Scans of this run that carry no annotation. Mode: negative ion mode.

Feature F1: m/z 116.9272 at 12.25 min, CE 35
LOW ABUNDANCE [≤ 8 %]:
60.9917	72.9682	73.0280
LESS ABUNDANT [8–33 %]:
99.9243
ABUNDANT [> 33 %]:
116.9271

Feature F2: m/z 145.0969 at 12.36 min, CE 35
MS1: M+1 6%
LOW ABUNDANCE [≤ 8 %]:
56.9944	101.0592	102.0545	128.0338
ABUNDANT [> 33 %]:
145.0969

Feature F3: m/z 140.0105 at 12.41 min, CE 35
LOW ABUNDANCE [≤ 8 %]:
73.0282	74.9889	113.9423	122.9042
LESS ABUNDANT [8–33 %]:
74.9923
ABUNDANT [> 33 %]:
78.9576

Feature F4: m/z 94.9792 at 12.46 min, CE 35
LOW ABUNDANCE [≤ 8 %]:
77.9681
ABUNDANT [> 33 %]:
76.9686	94.9791

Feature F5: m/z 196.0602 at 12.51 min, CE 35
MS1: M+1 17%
LOW ABUNDANCE [≤ 8 %]:
88.0382	95.8943	118.1054	180.0661	196.0630
LESS ABUNDANT [8–33 %]:
89.0138	115.0206	177.8942
ABUNDANT [> 33 %]:
110.0233

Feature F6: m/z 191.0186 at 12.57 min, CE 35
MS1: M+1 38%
LOW ABUNDANCE [≤ 8 %]:
57.0332	86.0314	86.9864	88.0107	110.9776	111.0417	129.0178	130.0214	173.0077	191.0186
LESS ABUNDANT [8–33 %]:
85.0281	112.0107
ABUNDANT [> 33 %]:
87.0073	111.0074

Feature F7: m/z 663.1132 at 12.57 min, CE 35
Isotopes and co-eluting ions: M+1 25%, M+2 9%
LOW ABUNDANCE [≤ 8 %]:
87.0073	110.0233	128.0337	173.0078	192.0268	212.0054	212.0414	213.0011	220.0224	236.0532	240.0506	254.0514	262.0344	280.0452	298.0413	324.0323
LESS ABUNDANT [8–33 %]:
111.0074	166.0473	168.0266
ABUNDANT [> 33 %]:
194.0424	238.0335	342.0437

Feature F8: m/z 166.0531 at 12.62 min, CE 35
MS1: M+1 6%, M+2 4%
LOW ABUNDANCE [≤ 8 %]:
80.9638	122.0315	122.9660	140.9770
LESS ABUNDANT [8–33 %]:
68.9943	79.9559
ABUNDANT [> 33 %]:
166.0531

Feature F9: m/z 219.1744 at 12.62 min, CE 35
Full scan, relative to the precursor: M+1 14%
LOW ABUNDANCE [≤ 8 %]:
219.0790	219.1311	219.1391	219.2590
ABUNDANT [> 33 %]:
219.1746

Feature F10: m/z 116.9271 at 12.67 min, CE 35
LOW ABUNDANCE [≤ 8 %]:
60.9917	72.9683	73.0281	74.9923
LESS ABUNDANT [8–33 %]:
99.9244
ABUNDANT [> 33 %]:
116.9272

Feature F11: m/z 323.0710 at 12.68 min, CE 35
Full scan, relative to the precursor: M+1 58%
LOW ABUNDANCE [≤ 8 %]:
74.8800	86.0238	113.0141	121.1484	173.0632	174.0670	175.0707	198.0683	199.0694	212.8682	213.8601	271.8398
LESS ABUNDANT [8–33 %]:
112.0108	128.0342	129.0373	130.0400	131.0434	243.0595
ABUNDANT [> 33 %]:
110.0235	111.0268	112.0301	113.0331

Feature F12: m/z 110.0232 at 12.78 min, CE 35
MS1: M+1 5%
ABUNDANT [> 33 %]:
67.0174	70.8813	78.0336	83.0123	91.0666

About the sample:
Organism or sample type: Mus musculus
MS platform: Thermo Q Exactive Orbitrap
This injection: material: fetal brain; genotype: wild type dam; health: normal pregnancy (euglycemic); time: embryonic day 15; treatment: 13C-glucose infusion of dam for 3 hours
Study: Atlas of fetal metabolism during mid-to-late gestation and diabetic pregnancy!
